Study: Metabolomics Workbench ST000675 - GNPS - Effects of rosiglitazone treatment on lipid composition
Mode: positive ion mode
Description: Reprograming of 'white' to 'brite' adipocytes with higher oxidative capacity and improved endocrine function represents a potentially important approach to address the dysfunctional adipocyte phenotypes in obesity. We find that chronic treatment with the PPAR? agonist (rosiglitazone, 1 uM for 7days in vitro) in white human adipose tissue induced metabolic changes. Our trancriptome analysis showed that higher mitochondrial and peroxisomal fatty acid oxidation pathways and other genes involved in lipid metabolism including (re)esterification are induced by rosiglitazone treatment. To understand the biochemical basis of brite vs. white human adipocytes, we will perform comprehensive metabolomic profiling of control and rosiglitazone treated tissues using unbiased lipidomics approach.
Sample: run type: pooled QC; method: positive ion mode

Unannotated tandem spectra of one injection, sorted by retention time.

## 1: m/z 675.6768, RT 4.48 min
{"x": [184.0721, 185.0765, 186.0786, 303.3070, 321.3138, 338.3431, 616.1739, 675.6710], "y": [62, 21, 13, 9, 11, 100, 6, 28]}

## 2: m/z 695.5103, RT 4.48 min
{"x": [512.4470, 580.5172, 580.5405, 636.4098, 636.4319, 636.4562, 695.5046], "y": [21, 2, 18, 6, 25, 9, 100]}

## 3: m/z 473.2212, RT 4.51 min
{"x": [147.0194, 165.0312, 229.0027, 305.0303, 361.0966, 417.1587, 473.2220], "y": [10, 5, 5, 4, 10, 100, 43]}

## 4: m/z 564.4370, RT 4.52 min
{"x": [86.1047, 504.2834, 547.3345, 547.4666, 564.4404], "y": [1, 10, 10, 1, 100]}

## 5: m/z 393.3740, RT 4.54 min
{"x": [71.0881, 81.0709, 109.0989, 109.1087, 121.0282, 149.0217, 150.0285, 151.0283, 169.0366, 262.1576, 279.1687, 281.1566, 393.3704], "y": [9, 6, 7, 6, 8, 78, 100, 62, 5, 6, 12, 9, 34]}

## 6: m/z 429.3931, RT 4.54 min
{"x": [57.0717, 67.0561, 109.1034, 127.1161, 165.0939, 166.9866, 180.0015, 393.3749, 411.3824, 429.3894], "y": [5, 15, 100, 14, 15, 13, 7, 44, 97, 35]}

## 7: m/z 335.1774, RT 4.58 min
{"x": [149.0241, 243.1775, 271.2075], "y": [37, 71, 100]}

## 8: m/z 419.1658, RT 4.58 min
{"x": [85.1019, 149.0240, 271.2108, 275.1660, 279.1193, 419.1611], "y": [2, 21, 13, 9, 6, 100]}

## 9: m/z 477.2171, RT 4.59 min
{"x": [159.0806, 213.1634, 215.1440, 223.0516, 243.1711, 243.1805, 271.2038, 279.1135, 305.0295, 335.1789, 361.0942, 417.1621], "y": [4, 6, 11, 12, 4, 4, 18, 26, 11, 47, 40, 100]}

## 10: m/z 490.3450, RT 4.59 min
{"x": [305.1224, 305.1320, 361.1907, 417.2525, 417.2722, 473.3135, 490.3425], "y": [9, 10, 40, 12, 16, 100, 26]}

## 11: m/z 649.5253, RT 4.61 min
{"x": [125.0069, 184.0735, 649.5242], "y": [3, 42, 100]}

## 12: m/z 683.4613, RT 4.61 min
{"x": [510.1873, 511.1906, 566.2480, 567.2504, 621.3153, 622.3140, 623.3177], "y": [11, 18, 7, 14, 5, 15, 100]}

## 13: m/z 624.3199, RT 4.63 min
{"x": [193.0418, 223.0550, 224.0557, 225.0538, 271.2083, 272.2122, 273.2098, 279.1119, 280.1193, 281.1179, 297.1154, 298.1292, 336.1816, 337.1844, 338.1871, 398.0672, 436.1622, 454.1238, 455.1247, 456.1036, 456.1334, 510.1945, 511.1890, 512.1944, 567.2545, 568.2534, 622.3126, 624.3207], "y": [1, 3, 2, 2, 2, 1, 2, 1, 2, 1, 1, 2, 2, 1, 2, 2, 2, 1, 4, 1, 3, 3, 13, 17, 5, 14, 1, 100]}

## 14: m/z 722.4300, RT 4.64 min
{"x": [102.1289, 509.1860, 565.2501, 621.3113, 722.4221], "y": [19, 7, 5, 89, 100]}

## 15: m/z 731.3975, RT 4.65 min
{"x": [111.0566, 111.0934, 184.0729, 414.3012, 445.1217, 643.2909, 713.4888], "y": [8, 45, 6, 6, 7, 100, 35]}

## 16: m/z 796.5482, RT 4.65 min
{"x": [184.0738, 621.3074, 621.3203, 736.2426, 736.2674, 778.5342, 796.5496], "y": [16, 3, 6, 7, 2, 35, 100]}

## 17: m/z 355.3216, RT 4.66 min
{"x": [73.0510, 266.9975, 338.3552], "y": [26, 100, 56]}

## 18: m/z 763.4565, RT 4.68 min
{"x": [143.1172, 143.1538, 643.2795, 703.2958, 763.4539], "y": [27, 100, 12, 27, 34]}

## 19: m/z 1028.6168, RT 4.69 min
{"x": [565.2449, 621.3124, 638.3376, 1028.6135], "y": [5, 100, 42, 19]}

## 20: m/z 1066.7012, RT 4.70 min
{"x": [165.0920, 429.3719, 446.4108, 1049.6780, 1066.6995], "y": [24, 34, 2, 36, 100]}

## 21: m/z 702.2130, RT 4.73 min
{"x": [207.0324, 223.0636, 267.0001, 281.0517, 297.0827, 315.0938, 341.0195, 355.0713, 371.1024, 429.0899, 445.1216, 519.1407, 667.1794, 702.2153], "y": [6, 20, 18, 25, 11, 3, 38, 80, 69, 53, 49, 4, 15, 100]}

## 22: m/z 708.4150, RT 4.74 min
{"x": [88.1139, 708.4166], "y": [22, 100]}

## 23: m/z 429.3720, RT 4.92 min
{"x": [163.0767, 165.0915, 309.0563], "y": [8, 100, 11]}

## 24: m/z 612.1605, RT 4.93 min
{"x": [207.0319, 223.0586, 281.0544, 297.0884, 299.0585, 355.0694, 371.1068, 595.1255, 595.1462, 612.1629], "y": [11, 27, 100, 24, 7, 70, 12, 19, 5, 66]}

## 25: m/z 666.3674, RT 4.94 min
{"x": [433.1467, 509.1915, 621.2733, 621.3071, 621.3609, 666.3640], "y": [9, 15, 8, 81, 5, 100]}

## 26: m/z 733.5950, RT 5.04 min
{"x": [184.0731, 675.5436, 733.5964], "y": [30, 100, 14]}

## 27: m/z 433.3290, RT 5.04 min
{"x": [57.0736, 57.0794, 71.0891, 85.1028, 127.1474, 149.0228, 275.1628, 289.1772, 350.2377, 416.2266, 433.3270], "y": [5, 5, 24, 43, 15, 92, 28, 15, 8, 5, 100]}

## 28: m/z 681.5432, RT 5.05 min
{"x": [59.0650, 468.4732, 474.4686, 492.4806, 498.4867, 565.2483, 621.3123, 622.4773, 639.2880, 639.3294], "y": [5, 17, 9, 5, 49, 6, 28, 100, 4, 4]}

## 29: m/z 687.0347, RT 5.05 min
{"x": [184.0742, 514.4536, 515.4653, 638.4384, 638.4656, 639.4557, 675.5457, 676.5501, 687.0388], "y": [44, 36, 15, 23, 32, 34, 86, 100, 17]}

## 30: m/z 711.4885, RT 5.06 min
{"x": [59.0617, 59.0690, 652.4716, 711.4855], "y": [10, 5, 8, 100]}
